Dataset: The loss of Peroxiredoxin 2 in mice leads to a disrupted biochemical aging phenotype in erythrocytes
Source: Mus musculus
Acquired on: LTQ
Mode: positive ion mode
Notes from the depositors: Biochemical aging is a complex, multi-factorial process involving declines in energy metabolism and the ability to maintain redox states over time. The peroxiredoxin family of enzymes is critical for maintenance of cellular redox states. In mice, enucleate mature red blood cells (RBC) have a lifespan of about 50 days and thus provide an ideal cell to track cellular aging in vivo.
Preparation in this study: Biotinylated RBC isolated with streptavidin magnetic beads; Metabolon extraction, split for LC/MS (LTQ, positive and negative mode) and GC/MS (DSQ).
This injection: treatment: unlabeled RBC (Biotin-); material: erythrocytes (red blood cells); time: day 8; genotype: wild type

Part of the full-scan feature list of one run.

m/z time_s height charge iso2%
854.3 306 4.1e4 - -
558.4 306 2.9e4 - -
533.4 306 2.8e4 - -
529.2 306 2.7e4 - -
488.3 306 2.5e4 - -
585.5 306 2.3e4 - -
525.1 306 2.3e4 - -
496.0 306 1.9e4 - -
673.4 306 1.8e4 - -
700.4 306 1.7e4 - -
450.3 306 4.5e4 - -
704.5 306 3.4e4 1 -
295.2 306 3.1e4 - -
807.3 306 2.5e4 - -
366.3 306 2.2e4 - -
903.4 306 2.1e4 - -
513.2 306 1.8e4 - -
509.4 306 1.8e4 - -
728.0 306 1.5e4 - -
502.1 306 1.3e4 - -
330.1 307 8.6e4 - -
410.5 307 6.3e4 - -
415.2 307 5.8e4 - -
570.1 307 2.9e4 1 -
800.5 307 2.2e4 - -
772.1 307 2.1e4 - -
602.4 307 2.0e4 - -
735.4 307 1.7e4 - -
630.4 307 1.7e4 - -
734.3 307 1.6e4 - -
423.3 307 9.1e4 - -
422.3 307 6.5e4 - -
459.0 307 4.4e4 - -
461.0 307 3.1e4 - -
595.2 307 1.8e4 - -
816.3 307 1.5e4 - -
399.3 307 7.6e4 - -
358.4 307 7.0e4 - -
421.2 307 6.9e4 - -
440.2 307 6.8e4 - -
273.2 307 5.6e4 - -
312.2 307 3.2e4 - -
412.7 307 2.8e4 - -
575.5 307 2.5e4 - -
767.4 307 2.1e4 - -
707.4 307 2.0e4 1 -
405.2 307 1.9e4 - -
574.3 307 1.7e4 - -
736.2 307 1.5e4 - -
144.2 307 1.1e4 - -
858.9 308 6.0e4 1 -
436.0 308 5.3e4 - -
442.4 308 5.2e4 - -
663.6 308 2.7e4 - -
702.3 308 2.1e4 - -
746.4 308 2.1e4 - -
624.5 308 1.4e4 - -
505.4 308 7.1e4 1 -
748.3 308 6.0e4 - -
335.2 308 5.5e4 - -
679.6 308 4.9e4 1 -
414.4 308 4.7e4 - -
272.1 308 4.6e4 - -
658.4 308 3.7e4 - -
903.8 308 3.6e4 - -
452.4 308 3.6e4 - -
553.2 308 3.0e4 - -
656.4 308 2.9e4 - -
333.1 308 2.8e4 - -
572.4 308 2.8e4 - -
314.2 308 2.7e4 - -
730.4 308 2.5e4 - -
378.2 308 2.5e4 - -
296.2 308 2.4e4 - -
609.4 308 2.4e4 - -
486.3 308 2.3e4 - -
132.2 308 2.1e4 - -
406.2 308 1.8e4 - -
598.6 308 1.5e4 - -
687.7 308 1.5e4 - -
551.5 308 1.5e4 - -
480.2 308 1.1e4 - -
216.1 309 7.6e4 - -
835.9 309 7.5e4 - -
388.3 309 6.9e4 - -
823.8 309 6.0e4 - -
306.1 309 5.2e4 - -
375.2 309 4.7e4 - -
718.3 309 4.4e4 1 -
495.3 309 4.3e4 1 -
677.7 309 4.3e4 - -
305.2 309 4.3e4 - -
547.5 309 4.3e4 - -
619.6 309 3.8e4 1 -
331.1 309 3.7e4 - -
664.5 309 3.7e4 - -
807.7 309 3.5e4 - -
678.8 309 3.5e4 - -
840.6 309 2.9e4 - -
523.6 309 2.8e4 - -
660.1 309 2.7e4 - -
591.4 309 2.7e4 - -
802.4 309 2.6e4 - -
519.1 309 2.6e4 - -
693.7 309 2.5e4 - -
512.3 309 2.5e4 - -
308.2 309 2.4e4 - -
753.3 309 2.1e4 - -
615.4 309 2.0e4 - -
577.4 309 1.9e4 - -
741.3 309 1.9e4 - -
502.4 309 1.8e4 - -
817.1 309 1.7e4 - -
801.5 309 1.5e4 - -
850.0 309 1.5e4 - -
622.4 309 1.5e4 - -
692.6 309 1.4e4 - -
758.4 309 1.3e4 - -
499.9 309 1.3e4 - -
894.4 309 1.1e4 - -
412.0 309 8.7e4 - -
258.1 309 5.0e4 - -
408.5 309 4.2e4 - -
742.2 309 3.7e4 - -
393.2 309 3.7e4 - -
498.2 309 3.5e4 1 -
544.9 309 3.3e4 - -
526.5 309 2.6e4 - -
221.2 309 2.6e4 - -
790.4 309 2.5e4 - -
768.4 309 1.7e4 - -
549.2 309 1.7e4 - -
494.2 309 1.6e4 - -
721.6 309 1.2e4 - -
319.4 309 9.0e4 - -
694.8 309 8.2e4 - -
784.6 309 7.5e4 1 -
289.1 309 6.3e4 - -
409.3 309 6.0e4 - -
364.2 309 5.7e4 - -
676.3 309 4.5e4 - -
320.3 309 3.9e4 - -
328.2 309 3.8e4 - -
366.8 309 3.7e4 - -
275.2 309 3.3e4 - -
527.2 309 2.9e4 - -
853.4 309 2.8e4 - -
668.1 309 2.6e4 - -
469.2 309 2.2e4 - -
797.4 309 2.0e4 - -
580.4 309 1.9e4 - -
483.2 309 1.9e4 - -
695.6 310 8.5e4 - -
391.1 310 8.4e4 - -
259.3 310 7.7e4 - -
243.1 310 7.1e4 - -
676.8 310 7.0e4 - -
329.3 310 7.0e4 - -
784.4 310 6.7e4 1 -
287.9 310 6.4e4 - -
754.3 310 5.5e4 - -
806.5 310 5.2e4 - -
744.3 310 5.0e4 - -
621.4 310 3.7e4 - -
616.4 310 3.3e4 1 -
540.3 310 2.9e4 - -
639.3 310 2.8e4 - -
678.3 310 2.8e4 - -
535.4 310 2.7e4 - -
703.0 310 2.6e4 - -
669.7 310 2.5e4 - -
712.4 310 2.4e4 - -
534.4 310 2.2e4 - -
101.2 310 2.2e4 - -
487.3 310 1.7e4 - -
516.2 310 1.6e4 - -
756.2 310 1.5e4 - -
613.8 310 1.2e4 - -
781.0 310 2.9e4 - -
525.1 310 2.6e4 - -
541.4 310 2.6e4 - -
550.3 310 1.7e4 - -
398.2 311 6.7e4 - -
468.4 311 5.8e4 - -
786.5 311 4.4e4 - -
437.4 311 4.4e4 - -
271.2 311 3.4e4 - -
823.3 311 3.0e4 - -
846.4 311 1.5e4 - -
477.3 311 6.2e4 - -
207.0 311 5.6e4 - -
472.3 311 4.5e4 - -
473.3 311 2.7e4 - -
722.6 311 1.2e4 - -
776.4 311 7.0e4 - -
768.6 311 4.3e4 - -
342.2 311 4.1e4 - -
465.3 311 3.5e4 - -
659.5 311 2.6e4 - -
831.7 311 2.3e4 - -
